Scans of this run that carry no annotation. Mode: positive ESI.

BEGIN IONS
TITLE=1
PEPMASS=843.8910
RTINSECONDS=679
82.9539 4
147.0995 3
158.9682 15
159.1402 3
203.1549 4
226.9534 100
227.9531 8
362.9289 4
389.3058 4
430.9198 11
455.0732 4
455.2910 5
501.9799 4
502.9537 5
END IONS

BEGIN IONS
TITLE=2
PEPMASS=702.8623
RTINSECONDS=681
135.0075 3
158.9661 12
192.1359 3
195.1007 3
226.9529 100
227.9497 3
362.9275 8
365.1029 3
569.3840 4
637.4873 17
END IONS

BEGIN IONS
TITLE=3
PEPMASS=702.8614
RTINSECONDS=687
157.1217 9
158.9674 12
191.0274 8
195.0650 10
226.9544 100
244.1709 10
265.1088 11
294.9430 18
362.9233 90
363.9352 13
430.9192 48
431.9129 9
628.5662 9
637.4941 8
END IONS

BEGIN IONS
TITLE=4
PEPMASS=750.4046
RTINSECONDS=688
186.1233 4
202.1420 6
226.9561 13
270.9872 8
383.9338 4
406.9542 6
418.2537 8
519.3093 4
563.3688 4
709.3839 100
710.3892 40
711.3837 36
712.3951 15
713.4125 6
END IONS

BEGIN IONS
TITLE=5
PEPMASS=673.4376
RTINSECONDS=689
101.0654 8
158.9655 11
235.0919 7
254.1026 7
266.1072 7
317.2585 9
330.2571 7
336.9343 7
363.1972 8
558.4887 8
605.4556 100
606.4633 35
607.4540 13
671.6070 8
END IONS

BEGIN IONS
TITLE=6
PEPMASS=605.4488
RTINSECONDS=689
137.0606 7
149.0263 5
158.9687 6
165.0527 6
181.0841 6
195.1048 5
200.9519 19
205.0583 5
209.0831 5
374.8619 5
549.3358 5
602.5441 5
603.4467 8
605.4509 100
END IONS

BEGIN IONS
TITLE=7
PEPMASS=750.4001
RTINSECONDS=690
133.0849 7
135.0074 7
158.9704 7
177.1250 6
216.9230 5
226.9525 19
235.1338 9
239.0907 7
270.9781 12
342.0434 11
709.3870 100
710.3832 55
711.3829 69
712.3809 30
END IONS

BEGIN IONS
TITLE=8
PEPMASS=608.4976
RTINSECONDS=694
135.0058 30
193.0859 5
195.1048 6
200.9519 15
226.9534 10
239.1236 5
270.9836 13
283.2690 6
303.2363 6
306.2839 5
328.2567 7
605.4522 12
606.4578 10
608.5003 100
END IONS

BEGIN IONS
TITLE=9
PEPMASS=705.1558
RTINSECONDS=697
158.9642 9
186.1284 11
226.9526 100
294.9424 11
312.0441 7
331.2056 6
362.9269 48
430.9194 39
498.8911 7
499.3746 9
500.3726 11
635.3648 6
639.4968 21
640.5036 14
END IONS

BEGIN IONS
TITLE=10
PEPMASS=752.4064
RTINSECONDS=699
135.0070 7
158.9660 4
226.9536 10
237.1147 4
707.1410 4
709.3844 100
710.3854 43
711.3817 51
712.3860 22
713.3899 7
725.8332 10
726.1661 11
726.5058 6
750.8397 12
END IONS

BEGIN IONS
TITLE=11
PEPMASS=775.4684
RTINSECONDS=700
158.9669 3
221.1480 4
226.9532 15
298.9752 3
323.1466 3
325.2085 4
433.1793 4
525.3177 4
582.1862 3
639.4094 3
639.4969 100
640.5037 39
641.5024 13
END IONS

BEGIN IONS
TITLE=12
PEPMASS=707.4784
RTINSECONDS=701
90.9823 3
226.9515 3
639.4981 100
640.5047 52
641.5030 10
707.4761 4
END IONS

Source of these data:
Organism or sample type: Mus musculus
Acquired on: maXis 4G
Study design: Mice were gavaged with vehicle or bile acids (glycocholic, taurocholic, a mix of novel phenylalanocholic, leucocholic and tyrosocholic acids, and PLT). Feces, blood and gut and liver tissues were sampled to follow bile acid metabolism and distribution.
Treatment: vehicle
Extract: methanol-water (7:3)
Time: time point 3
Material: feces
Dataset: Bile acids gavage experiment
Repository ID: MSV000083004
